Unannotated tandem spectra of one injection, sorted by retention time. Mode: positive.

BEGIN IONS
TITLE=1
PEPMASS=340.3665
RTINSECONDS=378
266.0386 119
220.0049 168
200.2021 408
194.0113 153
186.2245 999
184.2063 130
159.1190 129
147.1189 107
146.0627 263
145.1068 110
133.0900 112
119.0895 144
107.0889 192
105.0753 141
95.0867 124
93.0739 107
81.0734 119
END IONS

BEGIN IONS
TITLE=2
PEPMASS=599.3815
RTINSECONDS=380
463.2662 43
462.2703 47
413.2671 25
373.2758 36
357.2722 41
356.2682 158
355.2644 629
338.2626 26
337.2537 60
319.2411 37
245.1574 42
214.0499 81
213.1639 35
209.1341 26
199.1526 23
193.0707 101
192.0675 999
175.0618 52
174.0570 460
147.0659 56
146.0626 525
145.1020 21
128.0537 21
END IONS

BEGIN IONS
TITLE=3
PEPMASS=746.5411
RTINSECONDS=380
679.4554 42
305.1951 51
247.1572 79
233.1765 50
190.1186 25
189.1147 130
175.1352 106
132.0772 78
131.0732 999
117.0944 132
103.0789 128
END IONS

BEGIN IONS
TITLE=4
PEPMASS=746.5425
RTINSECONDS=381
679.4638 58
305.1971 39
247.1562 74
233.1770 28
189.1135 126
175.1359 79
132.0762 72
131.0732 999
117.0940 141
103.0788 121
99.0849 26
END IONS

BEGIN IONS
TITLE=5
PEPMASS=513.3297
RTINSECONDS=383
511.3048 999
496.3121 46
495.3086 138
494.2920 54
493.2943 229
441.3331 40
414.2291 69
413.2278 290
329.1729 41
283.1766 36
243.1404 46
231.1156 36
203.1055 46
177.1150 66
166.0942 35
165.0920 119
149.1392 49
133.0897 88
131.0771 34
126.0233 47
122.0788 44
121.1054 39
117.0944 48
109.1045 60
89.0622 72
END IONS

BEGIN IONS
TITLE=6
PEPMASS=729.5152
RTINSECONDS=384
233.1772 28
189.1167 65
175.1378 59
132.0745 48
131.0733 999
117.0934 113
103.0787 232
99.0835 20
END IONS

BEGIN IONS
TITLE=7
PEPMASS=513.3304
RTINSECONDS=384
511.3026 999
496.3190 51
495.3031 70
494.2947 45
493.2930 208
413.2286 109
335.1855 36
329.1765 97
235.1345 37
165.0924 185
161.1362 41
149.0952 38
145.1035 46
139.0775 43
133.1039 65
131.0761 48
123.1217 83
119.0912 64
109.1054 64
105.0723 37
END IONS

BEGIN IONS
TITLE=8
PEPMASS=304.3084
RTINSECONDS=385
284.2946 25
213.2427 124
212.2397 999
92.0608 62
91.0581 741
END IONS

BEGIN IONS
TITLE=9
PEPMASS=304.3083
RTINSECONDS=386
213.2430 110
212.2398 880
92.0617 73
91.0582 999
END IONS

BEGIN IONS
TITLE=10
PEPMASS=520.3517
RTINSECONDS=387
502.3317 37
337.2765 32
258.1123 28
185.0795 59
184.0761 999
125.0031 70
104.1107 236
86.1006 47
END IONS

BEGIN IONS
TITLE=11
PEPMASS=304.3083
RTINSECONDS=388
284.2965 20
213.2440 114
212.2398 939
92.0622 46
91.0581 999
END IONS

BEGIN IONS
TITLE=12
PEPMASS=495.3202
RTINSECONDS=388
478.3138 100
477.3037 302
439.3253 125
423.3268 107
412.2585 270
411.2507 999
393.2422 104
356.1901 104
355.1890 317
328.1962 172
327.1930 741
326.1831 82
284.2445 128
243.1367 95
231.1380 101
205.1632 79
205.1265 193
203.1100 249
197.1364 80
191.1091 224
187.1499 85
184.0740 110
179.0757 316
175.1142 146
166.1010 131
165.0937 866
151.0767 124
149.1350 122
149.1002 96
147.1205 102
139.1117 91
133.1058 113
123.1212 108
109.1050 112
95.0916 86
81.0729 114
END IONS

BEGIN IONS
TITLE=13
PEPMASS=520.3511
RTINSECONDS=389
502.3290 38
337.2762 31
258.1126 27
185.0785 53
184.0759 999
125.0029 79
104.1106 257
86.1002 50
END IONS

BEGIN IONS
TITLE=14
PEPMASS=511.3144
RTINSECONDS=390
509.3182 387
509.2859 634
508.3488 200
494.2993 496
493.2937 999
491.2786 193
439.3177 264
395.2483 202
370.2080 245
369.2025 642
337.2679 256
327.1943 208
221.1547 191
165.0925 696
163.1148 174
161.1348 236
149.0996 198
147.1194 294
137.0988 204
133.1013 183
123.1199 183
121.1057 264
91.0544 178
END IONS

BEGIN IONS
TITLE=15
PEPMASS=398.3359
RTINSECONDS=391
396.3457 127
379.3143 171
339.2538 150
187.1500 60
185.1366 62
173.1368 94
149.0985 97
147.1191 98
145.1036 129
144.1060 325
135.1206 190
121.1038 126
119.0871 91
115.0425 74
107.0852 70
104.1117 88
95.0917 137
86.0349 90
85.0330 999
81.0743 83
END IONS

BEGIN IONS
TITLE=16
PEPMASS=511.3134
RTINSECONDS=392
509.2856 999
493.2926 531
491.2735 187
395.2552 149
369.2020 155
337.2749 187
165.0916 415
161.1333 207
135.1217 204
133.1052 187
131.0753 352
121.1035 260
119.0877 199
109.1051 169
107.0878 189
93.0738 234
END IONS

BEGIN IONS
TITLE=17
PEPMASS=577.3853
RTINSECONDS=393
402.3447 97
401.3440 300
385.3379 42
384.3354 266
383.3326 999
366.3268 37
365.3232 122
272.2108 30
271.2068 123
259.2441 43
258.1956 40
257.1913 244
253.1964 51
245.1927 36
239.1833 35
231.1744 50
229.1589 46
217.1600 60
203.1460 78
199.1514 33
187.1506 31
185.1352 51
177.0421 33
175.1509 31
161.1359 57
161.0977 31
159.1198 40
159.0318 85
149.1362 34
149.0995 47
147.1211 48
142.0255 46
141.0217 443
121.1027 48
109.0681 122
97.0689 116
END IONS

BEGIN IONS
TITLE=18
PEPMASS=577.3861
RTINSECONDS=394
577.3789 45
575.3520 61
402.3478 96
401.3418 353
386.2809 49
385.3362 47
385.2780 85
384.3362 365
383.3325 999
366.3297 55
365.3209 143
299.2372 79
271.2088 135
258.1982 72
257.1917 356
253.1957 107
239.1807 45
231.1761 72
229.1590 48
217.1590 48
203.1450 99
199.1501 47
195.0054 50
185.1357 70
161.1361 67
161.0990 65
159.1182 75
159.0310 112
149.0975 69
147.0851 48
141.0211 575
135.1208 55
131.0370 55
109.0678 190
97.0682 158
81.0722 47
END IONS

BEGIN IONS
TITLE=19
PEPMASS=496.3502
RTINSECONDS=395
462.2711 32
441.3271 21
425.3438 25
415.3165 38
411.2447 31
369.2018 23
313.2757 45
277.1775 21
271.2102 21
222.1298 25
185.0814 65
184.0758 999
179.0730 49
177.0932 32
175.1448 25
165.0952 39
157.1050 20
149.0991 32
147.1174 24
135.1215 40
131.0692 39
125.0034 54
121.1039 56
117.0946 35
109.1055 37
98.9899 21
95.0888 61
86.1032 24
END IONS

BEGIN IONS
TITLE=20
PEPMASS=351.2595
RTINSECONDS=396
349.2367 999
325.2026 147
179.0374 180
END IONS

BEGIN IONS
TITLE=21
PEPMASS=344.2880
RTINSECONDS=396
342.3743 999
279.2346 664
261.2231 496
243.2132 178
187.1412 122
173.1212 202
163.1511 122
163.1152 119
161.1357 392
159.1198 164
155.1086 199
149.1360 245
149.0988 124
147.1203 331
145.1048 163
139.1152 145
137.1366 163
137.0974 116
135.1202 409
133.1039 341
131.0878 199
125.0987 337
123.1205 314
121.1035 439
119.0891 272
109.1047 940
107.0891 280
105.0738 136
97.1047 274
97.0689 193
95.0892 931
93.0737 289
83.0893 123
81.0747 439
79.0588 176
67.0594 182
END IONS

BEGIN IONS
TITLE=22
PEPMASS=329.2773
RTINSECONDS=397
279.2343 268
261.2234 294
243.2128 114
187.1483 67
173.1207 158
165.1315 74
163.1514 68
161.1349 271
159.1199 133
155.1096 185
151.1142 72
149.1352 171
147.1196 255
145.1042 173
139.1143 138
137.1352 72
135.1195 339
133.1036 191
131.0884 196
123.1197 281
121.1041 439
119.0897 210
111.0829 75
109.1046 752
107.0891 380
105.0736 137
97.1054 111
97.0685 69
95.0896 999
93.0731 344
91.0577 170
83.0892 146
81.0741 673
79.0584 185
69.0742 80
67.0594 184
END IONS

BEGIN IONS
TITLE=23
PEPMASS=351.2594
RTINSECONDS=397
349.2375 309
333.2445 342
305.2485 98
151.0425 92
137.0627 89
124.0473 62
123.0468 999
121.0334 101
98.9806 68
END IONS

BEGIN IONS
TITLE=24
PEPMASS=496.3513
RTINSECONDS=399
478.3271 45
313.2744 46
258.1120 25
185.0786 58
184.0758 999
125.0030 57
104.1101 230
86.1000 33
END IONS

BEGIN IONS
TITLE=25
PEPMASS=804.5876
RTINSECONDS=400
737.5018 40
333.2422 27
305.1979 40
247.1568 90
233.1776 33
219.1638 27
189.1152 165
175.1353 98
132.0768 62
131.0733 999
117.0945 100
103.0786 168
END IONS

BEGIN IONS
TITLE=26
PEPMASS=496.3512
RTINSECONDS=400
478.3326 42
313.2744 45
258.1109 21
185.0790 60
184.0758 999
125.0030 65
104.1107 260
86.1008 48
END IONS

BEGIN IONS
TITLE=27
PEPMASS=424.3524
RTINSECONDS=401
365.2697 47
355.2664 54
353.2053 127
335.1911 160
327.2707 43
317.1808 48
263.2420 41
203.1783 69
201.1648 41
191.1074 106
189.1671 103
189.1289 60
173.0988 46
165.0943 150
161.1354 87
151.1127 52
151.0773 178
147.1202 51
145.1039 40
144.1063 171
135.1203 78
135.0813 42
123.1213 72
122.0311 147
121.1038 46
119.0881 89
109.1040 106
107.0885 68
105.0726 52
95.0889 116
93.0727 48
91.0555 42
86.0376 48
85.0324 999
83.0897 62
81.0764 48
END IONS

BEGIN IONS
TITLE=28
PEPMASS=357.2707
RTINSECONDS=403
338.3479 999
81.0753 853
END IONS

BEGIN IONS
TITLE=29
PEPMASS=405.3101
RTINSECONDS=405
373.2764 78
370.2855 81
369.2807 214
356.2686 117
355.2650 465
338.2586 61
337.2554 269
327.2697 72
319.2432 97
310.2631 223
309.2602 999
245.1556 90
227.1813 106
215.1818 224
213.1656 182
201.1660 181
199.1506 228
187.1492 77
185.1351 100
173.1353 82
163.1516 62
161.1360 127
159.1205 159
157.1049 70
149.1356 210
147.1200 150
146.1077 59
145.1041 563
135.1198 88
133.1044 118
131.0888 72
121.1043 75
119.0890 73
109.1048 84
107.0888 84
95.0887 64
END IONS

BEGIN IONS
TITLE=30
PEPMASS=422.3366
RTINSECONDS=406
405.3008 77
387.2889 50
374.2810 70
373.2764 230
370.2842 82
369.2812 284
356.2680 151
355.2650 697
338.2572 75
337.2545 278
319.2445 87
310.2627 215
309.2602 999
259.1703 53
245.1547 111
241.1961 50
227.1820 46
227.1458 54
216.1828 52
215.1816 187
213.1668 122
201.1668 131
199.1523 97
173.1367 54
163.1494 50
161.1347 71
159.1212 69
149.1360 102
149.0998 67
147.1196 134
145.1048 343
133.1038 45
121.1036 56
119.0877 52
109.1040 57
107.0892 51
END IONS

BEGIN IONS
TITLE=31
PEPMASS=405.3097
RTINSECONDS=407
369.2808 266
356.2707 150
355.2646 501
337.2547 284
319.2462 151
310.2622 266
309.2598 999
245.1559 105
241.1983 71
227.1829 149
227.1447 71
215.1816 202
213.1663 197
201.1667 211
199.1507 260
187.1504 95
185.1358 112
173.1368 87
171.1204 109
165.0943 83
161.1353 136
159.1204 177
157.1045 89
149.1352 208
147.1199 188
146.1088 85
145.1042 656
135.1201 98
133.1040 146
131.0888 87
121.1042 105
119.0889 93
109.1041 80
107.0889 140
105.0734 93
95.0892 100
END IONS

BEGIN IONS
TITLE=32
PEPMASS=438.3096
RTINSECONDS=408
423.3277 43
420.2888 78
364.2618 46
355.2132 44
354.1813 49
353.1761 67
337.2082 31
331.1500 33
285.2990 85
284.2962 153
267.2926 224
267.2645 55
266.2870 999
243.1873 30
203.0262 41
199.1492 46
197.1328 32
191.1100 73
189.1662 31
187.1478 44
174.9926 37
173.0142 37
165.0938 179
161.1363 34
159.1163 39
155.0147 121
149.1363 48
149.0981 42
145.1024 43
140.0721 429
131.0876 39
123.1226 37
119.0862 35
109.1074 66
95.0889 53
84.0855 32
END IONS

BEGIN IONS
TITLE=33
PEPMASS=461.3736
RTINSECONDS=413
425.3456 98
355.2185 47
325.2542 47
281.1433 54
232.1472 72
231.1384 144
217.1264 94
216.1155 55
205.1247 214
203.1114 134
191.1077 234
189.0916 49
177.0907 105
175.1513 55
175.1151 47
166.0962 82
165.0939 999
165.0583 148
163.1170 100
159.1189 97
151.0791 320
149.1360 58
149.0976 125
147.1193 77
145.1024 49
137.1359 89
135.1215 72
133.1039 109
123.1189 48
121.1042 53
119.0897 96
111.1224 54
109.1047 113
105.0728 71
95.0896 99
81.0735 81
END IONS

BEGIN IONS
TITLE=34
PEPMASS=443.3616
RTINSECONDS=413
425.3438 112
409.2692 75
231.1403 144
219.1404 56
217.1248 75
205.1252 154
203.1475 57
203.1098 190
201.0968 84
199.1495 61
194.1096 88
191.1093 176
189.0955 138
185.1355 71
177.1286 72
177.0938 117
175.1142 87
166.0977 178
165.0932 999
163.1142 61
159.1194 118
151.0768 134
149.0973 154
147.1227 83
145.1036 97
137.1353 93
135.1215 113
133.1039 68
131.0860 67
123.1209 92
121.1042 70
109.1037 136
107.0868 61
105.0734 59
95.0894 94
81.0748 80
END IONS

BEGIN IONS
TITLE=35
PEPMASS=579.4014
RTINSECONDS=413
577.3619 75
386.3507 188
385.3479 567
368.3411 351
367.3371 999
311.2729 54
301.2542 55
283.2440 64
273.2229 75
259.2078 145
257.2276 81
255.2122 163
242.2006 53
241.1980 213
233.1928 49
215.1823 85
213.1666 48
205.1965 47
205.1611 61
203.1815 82
201.1649 54
187.1510 118
179.1826 69
177.0422 47
175.1501 58
161.1359 92
159.0319 91
149.1357 69
147.1198 104
141.0214 441
135.1195 87
133.1049 75
123.1205 47
121.1042 57
109.1038 89
95.0891 56
END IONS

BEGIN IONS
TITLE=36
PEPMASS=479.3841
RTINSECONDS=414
426.3477 79
425.3444 170
245.1570 48
232.1432 45
231.1401 180
219.1389 69
217.1243 51
213.1294 33
206.1278 54
205.1254 198
203.1452 36
203.1094 121
191.1092 116
189.1303 42
189.0937 57
185.1361 30
184.0755 129
181.0295 43
179.1100 32
177.0944 89
175.1148 39
166.0979 108
165.0938 999
163.1138 50
151.0787 40
149.0993 81
137.1353 89
137.0986 42
125.0020 32
123.1191 91
121.1033 33
109.1049 134
104.1109 94
95.0894 100
86.0990 38
81.0740 68
END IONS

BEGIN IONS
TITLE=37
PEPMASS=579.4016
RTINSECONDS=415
577.8640 65
577.3540 151
386.3504 186
385.3483 663
369.3492 51
368.3416 333
367.3379 999
355.2594 52
315.3042 66
283.2419 81
273.2227 113
259.2082 76
257.2257 58
255.2126 269
243.2111 61
241.1988 177
231.1783 66
229.1987 55
219.1763 59
215.1838 93
203.1826 55
201.1665 98
187.1521 161
179.1819 77
175.1508 66
161.1359 86
159.0303 93
151.1514 56
149.1372 77
147.1206 88
145.1050 86
141.0210 598
135.1213 85
133.1036 77
109.1037 50
95.0881 57
END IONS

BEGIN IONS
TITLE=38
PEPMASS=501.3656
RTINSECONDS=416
499.3746 189
499.3299 429
498.3291 999
498.2621 58
497.3352 31
419.2295 22
165.0974 24
101.0761 21
END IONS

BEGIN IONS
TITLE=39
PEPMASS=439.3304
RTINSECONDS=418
423.3334 51
231.1432 118
229.1218 46
205.1247 157
204.1153 45
203.1083 78
191.1073 83
189.1693 59
189.0915 59
185.1358 69
175.1490 51
175.1165 66
173.1007 47
166.0953 72
165.0936 999
161.1323 55
161.1024 48
159.1195 133
157.1041 55
150.0950 64
149.1365 51
149.0990 115
147.1212 59
145.1039 59
137.0994 46
135.1211 79
133.1041 145
123.1209 55
121.1063 94
119.0889 118
109.1046 112
107.0887 44
105.0735 52
95.0903 82
93.0734 111
81.0743 127
END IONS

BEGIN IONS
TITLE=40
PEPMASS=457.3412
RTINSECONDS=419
455.2763 87
454.3068 71
439.3203 81
243.1415 49
231.1427 75
229.1216 56
217.1252 49
205.1248 192
203.1091 51
191.1096 123
189.1297 51
189.0948 64
187.1519 68
177.1688 39
177.0966 44
166.0915 50
165.0946 999
163.1138 42
161.1374 75
161.0966 41
159.1202 54
153.1319 52
151.0782 203
149.0990 94
147.1194 113
135.1207 163
134.1097 37
133.1057 118
123.1194 128
121.1049 112
119.0883 120
109.1058 80
107.0873 112
105.0742 54
95.0893 91
81.0736 45
END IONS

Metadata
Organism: Mus musculus
Acquired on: impact
Preparation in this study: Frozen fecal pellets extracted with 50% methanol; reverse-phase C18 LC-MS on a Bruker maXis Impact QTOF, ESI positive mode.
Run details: method: LC-MS C18 positive ESI, maXis Impact; latitude and longitude as deposited: 32.84 N, 117.26 W; time: day 3 post-infection; material: feces; treatment: Trypanosoma cruzi infection (CL+Luc); infection phase: post; health: Chagas disease (infected); extract: 50% methanol
Tags: Chagas, fecal, Trypanosoma cruzi
Accession: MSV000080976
